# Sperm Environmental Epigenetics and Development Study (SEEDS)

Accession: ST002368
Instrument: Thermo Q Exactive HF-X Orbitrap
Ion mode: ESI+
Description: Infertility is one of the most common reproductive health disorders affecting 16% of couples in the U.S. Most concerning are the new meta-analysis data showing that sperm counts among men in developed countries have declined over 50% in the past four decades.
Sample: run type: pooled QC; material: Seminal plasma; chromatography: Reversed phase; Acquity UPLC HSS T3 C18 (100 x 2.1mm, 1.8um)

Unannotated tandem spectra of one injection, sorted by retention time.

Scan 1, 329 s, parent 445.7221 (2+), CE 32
72.0807 4
84.0440 4
84.0815 9
86.0966 33
106.0496 7
110.0715 100
120.0810 78
121.0846 4
129.1022 16
138.0670 4
167.0936 5
195.0882 28
201.1235 5
253.1186 15
254.1189 6
263.1255 6
282.1224 4
305.6678 14
314.1492 10
319.6678 7
336.6607 10
356.6960 4
370.1843 7
370.6926 6
379.2032 69
379.3135 4
379.7039 23
388.1788 5
393.1999 17
393.7008 5
436.7123 7
445.7223 89
507.2314 7
525.2406 6
638.3243 8
672.3118 4

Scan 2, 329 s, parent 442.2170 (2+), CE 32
70.0651 3
72.0809 38
84.0445 13
84.0808 6
86.0965 14
87.0548 3
88.0389 5
110.0714 59
111.0736 4
112.0867 3
129.1025 7
156.0772 29
169.0972 3
187.1084 6
201.1237 24
202.1264 6
215.1015 4
229.1181 3
239.1508 4
256.1769 3
267.1060 4
312.1654 3
335.1696 48
335.6703 11
385.2193 3
385.6619 5
392.6840 4
419.2150 5
433.2124 3
442.2141 100
486.2634 5
514.2630 5
532.2731 3
654.3741 3
669.3258 3
728.3472 4

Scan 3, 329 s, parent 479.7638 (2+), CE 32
70.0653 10
72.0809 30
84.0444 48
84.0806 18
86.0965 75
88.0392 9
101.0711 9
102.0548 23
110.0715 100
129.1021 34
130.0498 7
147.0770 8
156.0765 6
181.0611 8
185.1652 9
186.1249 9
201.1233 12
209.0918 7
213.0879 6
226.1187 14
231.0964 14
241.0817 9
243.1442 10
259.0899 15
269.1607 9
275.1722 10
354.1656 14
372.1864 8
389.2097 14
420.1909 6
453.2320 7
473.2194 26
473.5544 22
473.8852 8
488.2830 20
587.3495 10

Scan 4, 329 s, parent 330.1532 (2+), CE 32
52.1988 5
60.0449 6
69.0700 7
84.0445 100
86.0967 73
100.0392 6
101.0709 22
113.0713 12
116.0708 18
129.0663 9
132.1020 30
136.0760 31
141.0658 23
153.0663 6
155.0827 5
157.0608 10
170.0903 6
185.0554 9
187.1452 12
197.1302 19
198.0838 6
210.0866 8
216.0978 8
228.0995 7
233.5818 8
243.1338 8
254.0788 7
271.0999 6
272.0901 7
290.1248 19
297.8711 6
315.8837 6
338.1455 11
339.1329 9
496.1380 7
620.5303 6

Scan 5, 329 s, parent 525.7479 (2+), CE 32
84.0445 55
84.0807 53
86.0969 57
101.0709 18
102.0547 16
105.0661 19
110.0716 89
129.1019 47
130.0503 34
136.0757 12
147.0764 31
185.1654 13
186.1752 9
195.0868 28
201.1221 19
203.5067 8
415.6962 12
475.2221 15
503.2588 29
503.7424 21
507.2368 21
517.2355 11
518.9147 12
519.2617 15
525.7478 100

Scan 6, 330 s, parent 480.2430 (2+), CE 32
70.0655 13
72.0809 45
84.0444 58
84.0806 24
86.0965 100
88.0395 10
101.0712 11
102.0548 31
110.0715 99
111.0753 9
129.1024 51
130.0503 12
147.0766 16
167.0839 10
185.1656 11
186.1247 13
195.0776 11
201.1234 19
209.0937 11
213.0868 10
226.1202 16
231.0968 22
241.0803 17
243.1439 19
259.0912 28
275.1706 16
354.1651 21
372.1802 11
389.2178 18
453.2369 11
471.2453 12
473.5510 35
473.8904 13
480.2468 9
488.2830 35
587.3501 15

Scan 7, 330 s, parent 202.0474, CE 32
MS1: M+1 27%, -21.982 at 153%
160.0148 69
174.0493 75
184.0415 80
196.9079 51
202.0488 100

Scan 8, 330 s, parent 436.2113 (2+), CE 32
72.0809 100
84.0447 28
84.0809 23
86.0965 24
88.0398 17
101.0715 17
110.0714 62
118.0859 17
129.1024 66
132.1027 6
139.0508 14
167.0457 14
185.0560 9
201.1230 6
209.0559 61
222.1242 8
227.0666 49
239.1495 21
240.1342 24
269.1612 8
284.0869 20
319.1422 11
337.1506 28
355.1628 33
359.5230 5
361.2085 18
365.1462 7
372.1972 7
383.1656 14
397.8712 6
436.2065 34
471.2607 9
472.2507 15
489.2670 16
538.7781 6
754.3339 9

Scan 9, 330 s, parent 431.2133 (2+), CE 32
86.0965 5
110.0714 100
111.0744 3
138.0663 6
178.1339 11
223.1553 26
251.1504 21
365.6678 4
370.1343 6
374.6714 10
422.7034 4
431.2129 90
483.2183 5
498.1911 13
611.2768 33
612.2772 7
724.3607 12
725.3694 3

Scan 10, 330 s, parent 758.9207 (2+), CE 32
105.0660 9
129.1023 22
130.0500 5
147.0766 8
181.0609 4
186.1239 5
199.0712 3
216.0979 19
231.0978 2
240.1356 4
257.1607 2
260.1601 5
299.1340 3
317.1458 3
329.1794 2
428.1756 3
446.1882 2
472.2672 2
585.3357 3
629.3395 2
660.3678 4
669.3557 2
671.8906 2
684.4009 2
685.8883 5
686.3839 2
687.3661 4
731.4062 4
749.9192 3
750.4041 2
758.9233 100
786.4326 4
830.4747 3
857.4703 3
943.5637 2
1042.5853 2

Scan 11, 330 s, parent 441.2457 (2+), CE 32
84.0445 10
84.0806 10
86.0965 38
87.0553 8
88.0393 14
110.0714 60
129.1025 14
141.1026 7
156.1014 6
158.0941 6
183.1138 8
184.0968 4
186.0871 5
201.1235 100
202.1272 7
218.1499 11
229.1178 16
251.1498 7
266.1609 12
322.1886 4
327.1895 6
343.1601 5
355.2077 12
383.7293 6
384.6392 3
385.6620 4
405.7270 4
414.1989 4
423.1620 5
432.1590 8
436.2311 4
468.2953 5
539.3290 7
564.3202 4
636.3427 4
653.3746 14

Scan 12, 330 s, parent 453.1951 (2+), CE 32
84.0804 1
86.0966 3
110.0712 11
111.0741 2
129.1030 2
176.0657 6
178.1339 1
201.1238 4
223.1548 2
224.1578 3
251.1508 2
252.1541 3
304.1271 1
359.1803 1
416.1966 1
425.2304 1
426.1860 2
432.1780 2
435.2161 2
438.0518 1
438.1897 27
438.6914 8
444.1883 6
444.6840 2
453.1942 100
461.2241 2
483.2028 3
544.2595 2
564.7977 2
589.2818 2
672.3134 2
853.3857 8
854.3886 3
865.3805 2
883.3951 3
884.3831 1

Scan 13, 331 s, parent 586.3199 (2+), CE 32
84.0445 7
84.0808 36
86.0964 3
102.0550 8
129.1022 100
130.0499 13
130.1056 4
147.0764 16
171.1129 3
186.1238 17
199.0713 3
217.0817 5
234.1082 14
240.1340 12
257.1609 5
344.1934 3
419.2250 6
490.2618 9
565.2986 5
583.3085 7
586.3201 71
589.3304 5
682.3779 4

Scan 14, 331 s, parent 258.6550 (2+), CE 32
56.0498 25
58.0659 11
81.8817 11
84.0447 98
84.0808 47
85.0284 34
86.0966 46
102.0549 13
104.1073 33
127.0512 21
129.1022 100
161.0829 12
164.9003 14
179.0749 21
183.9122 15
185.0900 14
199.0968 10
202.9159 16
216.6681 10
218.8694 28
229.9285 13
240.1372 53
240.1842 11
243.9331 18
244.9264 12
250.6966 32
258.6545 13
302.7908 11
359.1880 11
371.2299 22
378.5261 10
389.2379 19

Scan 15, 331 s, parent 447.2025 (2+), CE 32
70.0653 38
72.0809 50
84.0445 29
84.0808 17
86.0963 35
101.0709 22
110.0715 59
129.1026 24
136.0762 8
183.1130 8
187.1441 14
195.0865 6
196.0616 11
201.1236 8
223.1558 6
224.5716 9
227.0681 8
247.0843 10
253.0837 7
288.6028 20
294.6036 12
295.1030 7
302.5985 10
303.6080 10
317.6056 8
339.1291 13
367.6328 12
372.6291 7
381.6370 19
382.1275 13
395.6696 8
397.6652 10
403.1562 22
438.1859 7
438.6745 8
447.1971 100

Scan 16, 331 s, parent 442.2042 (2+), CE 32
70.0649 2
72.0805 3
84.0446 3
84.0810 3
86.0965 10
87.0550 2
88.0388 3
110.0714 16
111.0736 2
129.1018 4
141.1022 2
201.1234 19
202.1259 6
218.1490 2
229.1169 2
251.1493 2
335.1667 2
355.2035 2
376.6408 2
377.1445 2
385.6614 23
386.1601 7
419.1790 2
423.1925 2
423.6694 2
432.6693 3
433.1860 2
442.2035 100
446.2088 2
492.2163 3
620.2737 3
654.3698 2
748.3375 7
749.3350 2
861.4124 10
862.4138 3

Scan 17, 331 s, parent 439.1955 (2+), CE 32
69.0701 4
72.0808 13
83.0608 4
84.0444 16
84.0809 6
86.0965 18
87.0553 8
88.0393 8
93.0447 4
101.0707 5
110.0714 100
111.0749 5
129.1021 5
130.0462 5
130.0689 6
138.0662 3
147.0752 3
159.0915 3
164.1181 8
201.1238 8
209.1397 18
219.1272 4
237.1341 11
253.0936 7
334.1502 7
352.1620 9
353.1738 5
434.2058 7
434.4565 6
434.7047 4
465.2526 3
529.2610 5
541.9299 3

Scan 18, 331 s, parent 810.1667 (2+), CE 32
129.1021 46
130.0501 31
136.0761 27
140.0699 33
147.0757 37
184.1090 20
185.0912 20
185.1646 100
195.0845 33
203.1008 30
212.1050 20
213.1595 49
226.1165 19
231.0977 40
241.0820 21
242.1497 22
259.0923 28
310.1394 26
341.2183 19
360.1386 25
550.2489 23
752.8636 35
753.1228 24
757.1387 35
757.3724 30
757.6262 26
785.3888 19
805.8824 32
806.1601 21
846.7592 19
890.1127 20
966.4561 39
966.8137 37
967.1514 27
1003.4691 20
1009.4836 35

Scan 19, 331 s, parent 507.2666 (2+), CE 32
72.0809 47
84.0445 30
84.0809 48
86.0964 45
101.0711 14
102.0549 9
105.0660 62
110.0718 11
129.1023 100
130.0500 56
130.1058 12
131.0538 6
147.0766 74
148.0802 8
164.0342 7
181.0609 19
186.1237 13
199.0698 9
203.1032 6
216.0979 59
217.1008 10
240.1349 10
260.1598 9
371.2172 8
380.2239 6
472.2661 11
585.3391 8
586.3369 7
651.8785 24
652.3747 11
660.3702 12
661.3724 9
687.3743 11
688.3739 12
731.4103 15
732.4105 16

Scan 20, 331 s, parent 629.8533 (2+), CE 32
101.0708 5
102.0552 6
105.0660 3
129.0685 14
129.1023 73
130.0502 10
147.0766 13
169.1336 4
185.1654 4
186.1238 15
196.1447 21
197.1276 15
199.0709 3
214.1552 19
216.0968 4
217.0817 6
224.1371 7
234.1086 16
240.1346 15
242.1490 6
258.1469 4
297.1552 3
353.1819 4
371.2112 4
419.2242 8
504.2987 3
548.2758 8
595.3485 6
612.3428 4
620.8500 33
621.3439 50
621.8394 17
629.8542 100
647.3384 6
760.4184 4
1017.5681 4

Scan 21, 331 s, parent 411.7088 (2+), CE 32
60.0447 7
72.0809 13
74.0598 6
84.0444 100
84.0814 9
86.0965 82
101.0712 21
110.0714 96
129.0664 16
129.1021 14
130.0502 7
132.1020 33
138.0668 7
178.1334 13
197.1284 38
203.6138 9
223.1553 44
240.0978 5
243.1343 47
244.1373 5
251.1501 50
281.6404 12
290.1597 10
290.6463 5
308.1635 19
354.1648 16
365.1920 19
371.1868 15
394.1913 16
394.6935 7
423.1856 6
434.2126 23
451.2400 6
452.2253 27
469.2534 10
580.2826 12

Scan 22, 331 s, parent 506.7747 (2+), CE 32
72.0808 45
84.0443 30
84.0807 51
86.0965 39
101.0709 16
102.0553 8
105.0659 62
110.0712 10
129.1021 100
130.0499 57
130.1048 7
147.0766 73
164.0337 7
181.0608 21
185.1638 7
186.1224 17
195.1134 7
197.1641 7
199.0715 11
216.0978 58
240.1349 11
260.1605 8
338.6547 9
347.1671 25
347.6661 11
368.1746 17
379.7259 7
472.2653 12
514.2905 7
585.3358 13
651.3754 22
651.8770 11
660.3653 17
687.3728 19
731.4103 25
732.4201 7

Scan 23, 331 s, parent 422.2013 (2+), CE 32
70.0288 17
70.0652 100
86.0966 6
87.0553 37
88.0396 14
112.0874 4
115.0866 5
167.0443 7
183.1507 4
185.0559 28
226.1308 3
229.1548 42
255.1090 6
272.1364 5
339.6267 5
348.1408 5
356.6538 3
358.1839 3
365.1772 4
386.1813 5
399.2009 7
422.1996 11
484.1794 4
499.2937 5
501.2127 6
553.1938 3
556.2144 7
581.1967 9
597.2461 5
598.2250 11
599.2157 4
614.3200 20
615.2535 12
616.2540 4
729.3557 8
739.3389 3

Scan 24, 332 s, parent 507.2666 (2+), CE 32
72.0808 48
84.0444 34
84.0808 56
86.0963 48
101.0707 13
105.0659 61
110.0718 21
129.1023 100
130.0500 54
130.1056 13
147.0766 74
148.0806 8
181.0621 20
186.1248 19
195.1137 7
198.0877 7
199.0723 11
203.1025 7
216.0976 60
217.1008 9
240.1363 12
339.1523 8
347.1696 10
347.6700 21
368.6753 17
472.2633 10
585.3412 11
586.3444 7
651.8794 23
660.3700 8
661.3666 10
672.3842 7
687.3627 12
688.3671 9
731.3994 15
732.4078 16

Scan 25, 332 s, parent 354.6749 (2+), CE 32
60.0443 4
84.0444 100
86.0965 14
101.0709 36
110.0711 51
129.0661 32
132.1020 11
178.1341 7
195.0772 4
197.1288 17
198.0882 5
203.6116 3
223.0723 5
223.1551 27
226.1239 4
240.0966 12
243.1332 23
251.1501 29
281.6397 10
290.1605 6
308.1641 9
321.1249 3
337.1606 6
337.6573 4
365.1938 8
424.2369 3
434.2121 11
451.2382 5
452.2250 11
453.2217 3
469.2547 12
580.2891 3

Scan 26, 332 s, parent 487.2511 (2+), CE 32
70.0652 4
72.0808 44
87.0552 4
88.0394 11
102.0550 3
112.0867 4
115.0864 4
127.0866 13
141.1022 19
169.0972 18
183.1129 5
186.1237 100
187.1291 6
201.1233 10
214.1185 35
229.1182 8
239.1503 5
241.1301 3
259.0927 3
313.1876 6
416.1752 5
433.2053 3
532.2723 18
533.2768 4
661.3148 18
662.3178 5
760.3835 43
761.3868 14
869.4396 3

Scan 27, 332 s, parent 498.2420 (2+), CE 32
70.0653 1
72.0808 6
84.0443 1
87.0553 1
102.0551 1
112.0866 1
124.5491 1
127.0866 1
141.1023 2
169.0967 2
186.1238 11
201.1238 1
214.1186 5
229.1181 1
239.1506 1
313.1888 1
360.1926 1
369.1987 3
369.6982 1
410.7192 1
424.7151 1
425.2092 1
433.7209 11
434.2225 4
436.2204 1
464.2173 1
489.2363 1
489.7326 3
490.2299 1
498.2423 100
532.2742 1
537.2266 1
765.3444 1
844.4476 1
973.4960 3
974.4912 1

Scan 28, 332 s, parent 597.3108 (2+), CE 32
84.0446 4
84.0808 8
101.0709 1
102.0550 4
110.0722 2
129.1023 21
130.0494 4
140.0702 2
147.0766 4
217.0820 1
234.1076 2
240.1347 4
256.0901 2
279.1441 1
378.2089 2
441.2053 2
483.2549 1
491.2997 2
508.3271 1
512.2456 5
513.2467 1
524.2751 1
533.2823 1
565.2921 2
566.2972 1
583.3096 3
588.3054 2
588.7973 3
589.2947 2
597.3115 100
611.3131 6
612.3134 1
619.3898 1
724.3973 7
725.3925 2
960.5129 2

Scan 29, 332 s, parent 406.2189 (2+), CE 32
72.0810 5
84.0440 4
84.0808 8
86.0965 40
88.0394 8
110.0714 56
129.1022 9
130.0860 4
141.1022 8
147.1127 6
156.0764 9
156.1024 7
183.1130 8
184.0979 3
201.1234 100
202.1264 6
229.1179 13
251.1524 5
266.1618 9
284.1714 14
348.7057 7
384.5269 3
397.2382 3
406.2193 31
437.2138 5
468.2955 7
583.3199 23
584.3270 5

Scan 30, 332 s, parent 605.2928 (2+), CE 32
84.0446 4
84.0807 5
101.0711 2
110.0717 3
129.1021 6
151.0870 3
240.1353 2
254.1337 3
262.6478 4
318.1802 6
318.6718 2
396.1927 3
411.1994 2
426.2207 2
434.7323 4
466.7307 4
467.2314 2
479.7361 2
486.2377 3
488.7443 7
489.2435 2
508.2507 2
510.2575 2
519.2481 3
532.2572 2
541.2664 5
541.7699 2
574.2719 3
574.7676 4
583.2816 10
583.7797 5
587.7737 2
596.2932 7
596.7842 13
597.2708 5
605.2948 100

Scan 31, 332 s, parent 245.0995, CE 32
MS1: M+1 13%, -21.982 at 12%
70.0645 1
104.1059 1
113.0340 3
164.9001 1
183.9106 2
203.8782 1
214.8728 1
218.8650 2
220.8820 1
245.0993 100

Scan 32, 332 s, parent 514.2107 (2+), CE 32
72.0808 58
84.0445 9
87.0553 9
102.0549 10
110.0714 39
111.0755 7
112.0871 14
127.0864 11
141.1017 15
169.0974 13
185.1032 12
186.1241 50
214.1188 16
239.1502 9
332.1303 8
355.1537 8
367.0922 8
367.6511 8
376.1645 30
376.6634 11
379.1060 14
397.1154 10
426.6869 10
440.6836 22
441.1843 11
449.6888 17
450.1945 7
453.1967 7
462.2047 50
462.7053 23
470.1801 9
496.1792 11
496.6963 7
505.2053 30
505.7016 22
514.2103 100

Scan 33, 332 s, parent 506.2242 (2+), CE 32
70.0649 6
72.0808 30
84.0446 17
84.0808 21
86.0964 21
102.0554 7
105.0660 36
129.1021 49
130.0497 26
147.0765 36
186.1254 12
199.0718 7
216.0976 27
226.5943 7
338.6508 21
339.1542 8
347.1656 79
347.6584 20
351.1344 6
359.6639 11
368.1770 64
368.6784 19
377.1846 12
432.6999 16
433.1899 9
441.7018 21
442.2025 6
497.2260 14
497.7180 14
498.2014 7
506.2236 100
585.3301 6
651.3771 10
660.3661 10
687.3727 9
731.3969 11

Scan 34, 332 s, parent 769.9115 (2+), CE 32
110.0714 50
111.0758 5
129.1024 7
138.0665 3
164.1181 11
165.1223 3
201.1242 3
209.1399 22
210.1419 8
216.0988 5
237.1343 11
238.1388 5
253.0939 4
254.0981 2
334.1548 3
352.1630 3
590.3434 3
591.3440 3
696.3264 3
696.8805 2
697.3542 2
705.3384 7
705.8326 3
715.3364 2
753.3884 2
760.3737 7
760.8723 5
761.3854 2
769.9015 100
842.4235 2
843.4222 4
844.4358 3
852.4625 4
965.5406 3
1300.6179 2
1301.6340 7

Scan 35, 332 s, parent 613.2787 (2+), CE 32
86.0964 18
101.0707 10
110.0718 19
112.0869 20
115.0872 11
120.0813 11
129.1025 65
147.0765 14
151.0877 12
201.1238 21
229.1183 29
239.1494 19
240.1342 12
256.1783 12
311.0803 12
312.0686 14
357.2300 14
385.2230 17
474.7188 15
484.2884 62
494.2282 14
530.7512 14
539.7487 20
540.2590 16
552.7664 16
561.7658 58
562.2653 33
582.2610 24
582.7690 14
585.3362 100
591.2676 46
591.7540 16
595.3133 15
604.2752 54
604.7724 29
607.6637 11

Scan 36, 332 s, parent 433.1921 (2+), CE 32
70.0652 100
71.0489 7
84.0444 11
84.0807 5
86.0961 6
88.0755 7
102.0544 6
108.2911 7
110.0708 5
112.0869 59
115.0864 12
130.0499 7
140.0819 28
148.0600 6
157.1086 33
175.1181 13
191.0810 5
199.1081 23
224.1022 5
226.1187 12
227.1022 17
234.0885 5
241.0807 10
241.1297 89
252.1036 8
258.1557 10
259.0919 16
269.1254 16
286.1509 40
287.1348 53
304.1613 74
347.1655 6
374.1539 9
376.6530 5
416.1776 78
424.6819 7

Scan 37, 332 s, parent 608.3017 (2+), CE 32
84.0443 3
84.0806 5
86.0964 3
101.0712 2
102.7413 1
110.0711 5
123.0544 2
129.0660 9
129.1015 11
130.0501 2
147.0751 2
154.3700 2
240.1340 3
302.7736 2
338.2752 1
398.1606 2
506.7329 2
544.2743 3
565.2874 2
568.2696 3
576.2816 2
576.7920 3
577.2595 2
586.7789 2
589.2906 4
589.7562 2
590.2736 6
590.7793 3
598.2930 9
598.7988 7
599.2725 8
599.7821 9
608.2991 100
960.5500 2
1193.6449 7
1194.5984 3

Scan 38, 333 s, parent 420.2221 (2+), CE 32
72.0808 50
84.0443 71
84.0809 33
86.0964 59
101.0708 28
102.0551 18
110.0713 53
119.1469 7
129.0664 18
129.1027 100
132.1021 21
147.5014 7
166.3314 7
186.1231 13
196.1459 30
197.1292 29
223.1554 17
224.1392 8
240.1368 14
242.1516 12
243.1345 20
251.1497 26
281.6367 15
308.1667 8
365.1927 13
394.1826 8
414.2332 42
414.5706 21
414.8901 11
434.2115 9
452.2272 17
469.2472 9
548.2582 8
595.3462 17
741.2100 8

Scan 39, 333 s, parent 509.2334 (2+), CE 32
72.0809 15
86.0960 3
87.0555 18
127.0868 3
129.1021 3
141.1020 3
168.1125 3
170.0429 3
186.1234 13
214.1194 4
281.0733 3
371.1844 8
371.6855 3
380.1924 6
435.7026 9
436.2114 8
444.7110 20
445.2107 6
464.2096 3
477.2029 3
481.7079 3
482.1953 13
482.6912 8
490.2243 3
490.7113 6
491.1992 33
491.6987 15
499.2313 9
499.7249 3
500.2208 12
500.7193 9
509.2333 100
677.3588 11
678.3570 3
719.3864 8
978.4401 3

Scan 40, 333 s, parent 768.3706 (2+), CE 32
110.0714 45
138.0661 3
164.1182 12
175.1192 2
192.1150 2
201.1232 2
209.1397 26
237.1344 13
253.0928 4
334.1514 5
352.1604 5
462.2450 4
465.2560 1
590.3417 6
650.3102 2
694.3124 3
695.3170 2
699.8448 1
704.3240 4
704.8143 2
705.3653 2
714.3382 2
759.3730 6
759.8596 5
768.3743 100
842.4268 7
843.4324 1
946.3948 2
1071.5043 2
1171.5055 2
1184.6051 2
1299.6096 6
1300.6075 2
